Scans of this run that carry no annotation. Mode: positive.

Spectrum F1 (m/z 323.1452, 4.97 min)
97.029,12;
144.066,25;
156.066,4;
161.093,6;
171.077,4;
222.077,23;
239.104,39;
240.088,5;
251.104,4;
252.088,9;
269.114,3;
270.098,19;
287.125,100;
288.132,7;
305.135,61;
306.140,5;
323.147,49

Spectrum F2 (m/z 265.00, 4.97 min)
72.082,2;
128.071,5;
223.978,44;
237.994,2;
241.988,100;
256.004,32

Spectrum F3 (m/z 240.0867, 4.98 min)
89.061,10;
103.040,7;
119.050,5;
121.029,4;
133.087,6;
147.045,5;
147.066,2;
163.077,2;
165.055,20;
179.057,3;
195.124,3;
204.066,8;
213.993,4;
221.068,7;
222.077,46;
223.081,2;
232.004,2;
240.088,100

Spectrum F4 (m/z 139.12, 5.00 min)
57.071,1;
70.041,3;
73.080,1;
74.097,1;
83.061,18;
98.036,1;
98.976,3;
98.985,1;
112.062,1;
113.046,8;
116.987,3;
121.030,1;
121.040,1;
123.031,1;
124.101,1;
132.123,1;
134.997,3;
139.124,100

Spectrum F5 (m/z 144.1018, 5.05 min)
62.930,6;
84.082,4;
98.097,3;
103.956,4;
121.967,69;
144.103,100

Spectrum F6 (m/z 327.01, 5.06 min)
98.985,100;
141.114,3;
173.060,5;
174.993,57;
251.001,20;
327.007,2

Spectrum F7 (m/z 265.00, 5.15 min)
223.978,47;
237.994,3;
241.988,100;
256.004,38

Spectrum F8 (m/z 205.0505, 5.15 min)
57.071,11;
99.045,3;
103.040,5;
116.054,11;
141.053,59;
149.024,93;
150.028,2;
205.051,100

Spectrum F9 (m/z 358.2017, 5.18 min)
135.081,4;
161.097,16;
191.107,100;
192.111,8;
358.202,46

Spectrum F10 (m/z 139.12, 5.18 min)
57.071,1;
70.041,4;
74.097,1;
83.061,22;
93.886,1;
95.061,1;
98.036,1;
98.976,3;
98.985,1;
110.072,2;
112.063,1;
113.047,11;
116.987,2;
121.029,1;
121.040,2;
123.031,1;
134.997,3;
139.124,100

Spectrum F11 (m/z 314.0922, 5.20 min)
91.055,44;
92.059,6;
97.029,45;
136.062,100;
137.066,2;
141.114,2;
143.017,5;
149.024,24;
150.027,4;
161.028,3;
164.057,4;
178.073,3;
179.038,5;
248.078,2;
272.971,8;
278.071,2;
296.082,13;
314.093,76

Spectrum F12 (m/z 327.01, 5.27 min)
98.985,100;
141.114,3;
173.061,3;
174.993,61;
251.001,22

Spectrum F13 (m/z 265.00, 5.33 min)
196.967,2;
223.978,44;
237.994,2;
241.988,100;
256.004,32

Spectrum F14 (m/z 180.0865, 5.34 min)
60.046,29;
84.045,3;
85.029,5;
88.040,12;
97.029,2;
98.976,3;
102.056,46;
103.040,6;
120.066,100;
121.070,2;
126.056,2;
134.097,2;
136.076,14;
148.061,8;
162.077,18;
180.087,82

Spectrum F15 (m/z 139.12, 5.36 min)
57.071,2;
70.041,3;
83.061,30;
93.071,1;
98.036,2;
98.976,1;
110.072,3;
112.063,2;
112.076,1;
113.047,11;
116.986,1;
121.040,1;
123.031,2;
139.124,100

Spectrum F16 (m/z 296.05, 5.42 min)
81.035,3;
88.077,5;
143.017,3;
184.020,37;
223.978,13;
240.083,26;
240.103,3;
241.989,3;
250.963,4;
250.989,100;
269.036,68

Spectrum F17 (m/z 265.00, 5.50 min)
223.978,54;
241.988,100;
256.004,34

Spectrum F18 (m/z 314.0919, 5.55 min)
91.055,18;
92.058,3;
97.029,54;
136.062,100;
137.067,2;
143.017,5;
149.024,9;
161.027,4;
164.057,3;
178.073,3;
179.038,10;
248.079,2;
278.072,2;
296.082,14;
314.093,71

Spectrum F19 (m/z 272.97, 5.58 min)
79.975,4;
84.082,17;
86.061,4;
123.942,10;
143.835,4;
155.071,5;
199.061,24;
210.079,5;
210.186,22;
225.088,5;
272.971,100

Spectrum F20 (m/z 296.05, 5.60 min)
71.013,3;
76.907,2;
99.927,2;
151.886,3;
184.020,24;
223.979,7;
240.083,14;
241.987,6;
250.989,100;
269.036,58;
296.046,4

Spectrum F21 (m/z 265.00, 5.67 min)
196.966,2;
223.978,66;
237.993,2;
241.988,100;
251.984,2;
256.004,36

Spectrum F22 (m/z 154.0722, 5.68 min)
58.066,4;
59.074,5;
85.077,2;
95.061,20;
109.052,2;
126.078,67;
136.062,20;
137.047,2;
154.073,100

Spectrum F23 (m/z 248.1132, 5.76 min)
85.029,8;
86.061,100;
87.045,3;
97.029,7;
98.061,15;
107.968,6;
127.040,3;
128.071,100;
129.075,3;
144.103,12;
152.071,36;
161.097,2;
182.082,17;
194.082,19;
203.082,8;
212.093,21;
230.103,5;
248.112,31

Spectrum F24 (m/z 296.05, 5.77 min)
53.968,3;
88.077,6;
184.020,36;
210.082,3;
223.978,12;
240.083,18;
241.988,14;
250.989,100;
269.036,53

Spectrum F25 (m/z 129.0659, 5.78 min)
82.054,12;
83.061,20;
111.056,100;
112.059,4;
129.066,5

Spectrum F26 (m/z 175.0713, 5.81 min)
61.041,11;
69.035,8;
87.045,23;
90.056,4;
96.045,26;
97.029,6;
98.061,21;
114.056,47;
115.040,10;
126.055,15;
128.108,10;
130.033,5;
130.123,4;
139.051,10;
156.103,5;
157.061,12;
158.082,5;
175.072,100

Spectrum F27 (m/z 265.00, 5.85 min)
196.967,2;
223.978,62;
237.994,2;
241.988,100;
256.004,35

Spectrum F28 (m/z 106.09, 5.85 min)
58.066,71;
88.077,9;
89.084,13;
106.087,100

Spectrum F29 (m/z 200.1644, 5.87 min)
74.097,16;
83.050,13;
100.076,6;
102.092,100;
103.096,4;
111.118,2;
114.056,2;
130.050,2;
183.078,2;
200.165,7

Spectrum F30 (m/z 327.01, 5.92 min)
98.985,100;
160.061,3;
164.094,4;
174.993,53;
251.001,19;
327.008,3

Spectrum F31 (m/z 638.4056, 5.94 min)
134.061,66;
135.064,2;
151.063,3;
152.071,94;
153.075,4;
205.159,2;
223.170,2;
423.328,2;
451.323,2;
469.334,3;
638.407,100

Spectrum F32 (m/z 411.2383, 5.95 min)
121.102,15;
133.102,12;
145.102,22;
173.133,23;
175.149,14;
185.133,18;
191.144,25;
203.144,21;
219.102,34;
231.138,23;
327.196,18;
339.196,26;
345.207,13;
357.208,61;
375.218,50;
393.229,100;
394.232,12;
411.240,67

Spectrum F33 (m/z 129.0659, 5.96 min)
82.054,11;
83.061,24;
111.056,100;
112.059,4;
129.067,4

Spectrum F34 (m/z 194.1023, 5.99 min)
59.050,9;
60.046,12;
81.035,6;
89.061,36;
98.061,9;
99.045,16;
107.968,7;
116.071,22;
127.040,5;
133.087,9;
134.082,47;
149.061,5;
152.092,8;
154.073,6;
158.082,46;
176.093,100;
177.056,6;
194.103,18

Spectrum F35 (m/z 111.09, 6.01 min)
69.071,1;
70.041,7;
70.066,1;
82.054,13;
83.061,40;
84.065,1;
96.069,3;
111.092,100

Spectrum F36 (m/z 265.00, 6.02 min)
185.174,3;
196.967,2;
223.978,69;
237.993,3;
241.988,100;
256.004,37

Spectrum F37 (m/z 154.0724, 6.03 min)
95.061,3;
109.052,2;
126.078,62;
127.082,2;
136.062,20;
137.046,2;
154.073,100

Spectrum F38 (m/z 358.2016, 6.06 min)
74.061,5;
85.029,2;
121.065,3;
135.081,7;
161.097,10;
173.097,4;
191.107,98;
192.110,8;
339.196,3;
340.200,2;
341.124,3;
358.203,100

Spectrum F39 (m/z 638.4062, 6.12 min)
134.061,74;
135.064,3;
152.071,97;
153.075,4;
205.159,3;
223.170,2;
423.328,2;
451.323,2;
469.332,3;
638.407,100

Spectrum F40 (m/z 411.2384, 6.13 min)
147.117,13;
173.133,29;
175.149,16;
185.133,17;
191.144,37;
203.144,24;
219.102,42;
221.154,13;
231.139,22;
249.148,16;
327.197,18;
339.197,32;
345.207,14;
357.207,61;
375.218,50;
393.228,100;
394.233,17;
411.240,78

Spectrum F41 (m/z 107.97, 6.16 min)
58.066,61;
59.070,100;
81.035,3;
89.080,13;
90.088,21;
91.055,2

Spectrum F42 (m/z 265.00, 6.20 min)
84.045,7;
196.967,3;
223.978,73;
237.994,2;
241.988,100;
256.004,36

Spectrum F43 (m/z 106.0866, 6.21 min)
58.066,74;
59.070,2;
62.061,2;
88.077,7;
89.084,13;
106.087,100

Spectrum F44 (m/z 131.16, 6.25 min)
53.003,4;
57.071,100;
58.074,11;
60.046,19;
71.087,97;
72.045,2;
72.090,13;
73.029,3;
84.082,28;
85.085,7;
86.097,2;
114.056,2;
114.092,3;
131.163,4

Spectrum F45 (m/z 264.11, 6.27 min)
84.045,26;
184.170,3;
223.978,57;
237.993,2;
241.988,100;
246.098,5;
256.004,34

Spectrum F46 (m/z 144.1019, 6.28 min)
62.930,6;
83.061,3;
85.029,2;
97.029,2;
103.956,4;
121.967,66;
125.071,6;
144.103,100

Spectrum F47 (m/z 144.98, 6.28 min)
62.930,12;
83.061,6;
85.030,4;
103.956,6;
121.967,100;
144.983,4

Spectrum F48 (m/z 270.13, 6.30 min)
60.046,100;
74.061,8;
90.056,9;
151.076,4;
177.055,3;
191.071,7;
234.114,3;
235.098,2;
252.124,4

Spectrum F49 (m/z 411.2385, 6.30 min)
145.102,15;
167.107,12;
173.133,23;
175.149,18;
185.133,13;
191.144,34;
203.144,22;
219.102,39;
221.154,16;
231.139,19;
311.202,14;
327.197,16;
339.197,30;
357.207,60;
375.218,47;
393.229,100;
394.232,15;
411.240,79

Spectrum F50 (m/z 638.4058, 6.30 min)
134.061,67;
135.064,2;
152.071,89;
153.075,3;
187.149,2;
205.160,2;
451.324,2;
469.333,4;
620.394,2;
638.408,100

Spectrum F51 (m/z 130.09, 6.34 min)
57.071,59;
71.087,53;
84.082,100;
85.085,4;
130.087,74

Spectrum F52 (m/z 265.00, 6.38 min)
84.045,20;
223.978,66;
237.993,2;
241.988,100;
246.098,2;
256.004,35

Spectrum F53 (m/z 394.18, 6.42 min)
60.057,35;
86.036,17;
103.062,17;
141.077,26;
147.117,4;
189.079,7;
205.098,12;
206.105,9;
209.118,3;
232.085,10;
291.134,100;
292.137,10;
339.196,4;
357.207,9;
358.211,7;
364.187,9;
375.218,11;
376.221,7

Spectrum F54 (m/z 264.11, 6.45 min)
84.045,36;
223.978,51;
237.993,2;
241.988,100;
246.098,4;
256.004,37

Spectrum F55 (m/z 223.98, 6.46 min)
106.087,5;
118.087,100;
119.090,6;
148.113,4;
149.024,11;
160.988,2;
177.055,8;
182.049,4;
196.967,2;
200.017,6;
206.155,19;
223.978,6

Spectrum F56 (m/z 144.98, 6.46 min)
55.055,8;
62.061,44;
62.930,11;
70.066,4;
83.086,8;
85.029,3;
98.097,3;
103.956,7;
121.967,100;
144.983,5

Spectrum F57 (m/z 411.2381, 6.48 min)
145.102,15;
173.133,24;
175.149,15;
185.134,16;
191.144,29;
203.144,22;
219.102,37;
221.154,12;
231.139,24;
311.204,13;
327.198,14;
339.196,28;
345.207,13;
357.207,51;
375.219,45;
393.229,100;
394.231,15;
411.240,70

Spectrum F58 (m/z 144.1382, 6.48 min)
55.055,16;
62.061,100;
62.930,8;
70.066,12;
83.087,19;
98.097,4;
103.956,6;
121.967,86;
125.072,4;
144.139,14

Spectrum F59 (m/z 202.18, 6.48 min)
62.061,4;
85.066,1;
102.092,13;
146.118,1;
202.181,100

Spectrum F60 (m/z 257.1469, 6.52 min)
118.087,32;
126.067,3;
140.069,100;
141.072,2;
212.076,3;
257.148,21

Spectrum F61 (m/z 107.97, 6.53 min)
73.012,55;
79.055,100;
91.055,68

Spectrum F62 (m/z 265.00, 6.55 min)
84.045,5;
223.978,43;
241.988,100;
256.004,32

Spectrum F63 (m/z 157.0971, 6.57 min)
58.066,6;
80.050,4;
93.046,3;
95.061,7;
97.041,5;
97.077,3;
98.061,4;
110.048,23;
111.057,3;
111.092,4;
112.064,6;
112.076,5;
125.072,100;
126.075,4;
127.955,3;
139.087,25;
140.071,10;
157.098,20

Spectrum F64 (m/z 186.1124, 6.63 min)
82.066,4;
88.022,13;
104.108,4;
126.067,11;
128.071,100;
129.075,4;
140.071,19;
140.107,2;
186.113,15

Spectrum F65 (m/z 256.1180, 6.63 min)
60.045,100;
90.056,14;
137.060,4;
177.055,4;
238.108,3;
256.119,49

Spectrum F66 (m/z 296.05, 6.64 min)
59.050,3;
85.030,3;
86.098,5;
88.077,19;
97.029,4;
121.916,3;
133.051,7;
138.094,4;
145.051,4;
184.020,100;
239.002,15;
240.083,50;
250.988,30;
269.036,22

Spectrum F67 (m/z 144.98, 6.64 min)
62.061,5;
62.930,11;
70.066,2;
86.061,3;
103.956,8;
121.967,100;
144.983,4

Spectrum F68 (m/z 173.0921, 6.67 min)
81.046,3;
86.061,1;
95.061,20;
96.065,1;
109.040,1;
109.077,6;
110.035,1;
111.056,2;
114.056,2;
125.072,6;
137.072,22;
138.075,1;
142.062,1;
154.086,1;
155.046,1;
155.082,29;
156.085,1;
173.093,100

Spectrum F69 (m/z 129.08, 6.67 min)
70.041,12;
70.066,16;
87.067,100;
129.078,3

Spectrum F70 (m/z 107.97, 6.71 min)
67.055,72;
79.055,68;
80.050,96;
82.066,50;
91.055,77;
93.058,100;
107.968,94

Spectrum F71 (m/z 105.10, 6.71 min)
58.066,9;
60.082,100;
61.085,6

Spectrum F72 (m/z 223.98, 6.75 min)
56.051,12;
98.061,12;
136.043,23;
149.024,10;
160.987,7;
177.055,5;
178.054,7;
182.049,100;
206.049,7

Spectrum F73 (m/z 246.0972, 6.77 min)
83.086,5;
84.045,100;
85.029,9;
102.056,3;
111.045,3;
126.056,4;
127.040,7;
129.055,4;
145.050,4;
147.066,5;
156.066,4;
168.066,6;
198.076,4;
211.134,8;
228.087,16;
229.145,11;
246.098,28

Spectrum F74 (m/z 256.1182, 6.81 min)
60.046,100;
72.045,2;
90.056,12;
137.060,4;
177.055,5;
238.108,3;
256.119,49

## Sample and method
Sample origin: Avena barbata
Acquired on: Q Exactive
Preparation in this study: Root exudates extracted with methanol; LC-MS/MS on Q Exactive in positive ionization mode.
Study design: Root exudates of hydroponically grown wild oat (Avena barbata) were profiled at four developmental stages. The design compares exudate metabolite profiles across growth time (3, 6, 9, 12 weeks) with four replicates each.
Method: positive mode, MS/MS, Q Exactive
Setting: hydroponic culture
Extract: methanol
Time: 12 weeks
Material: root exudate
Data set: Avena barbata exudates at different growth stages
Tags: Plant exudates, LCMS, Avena
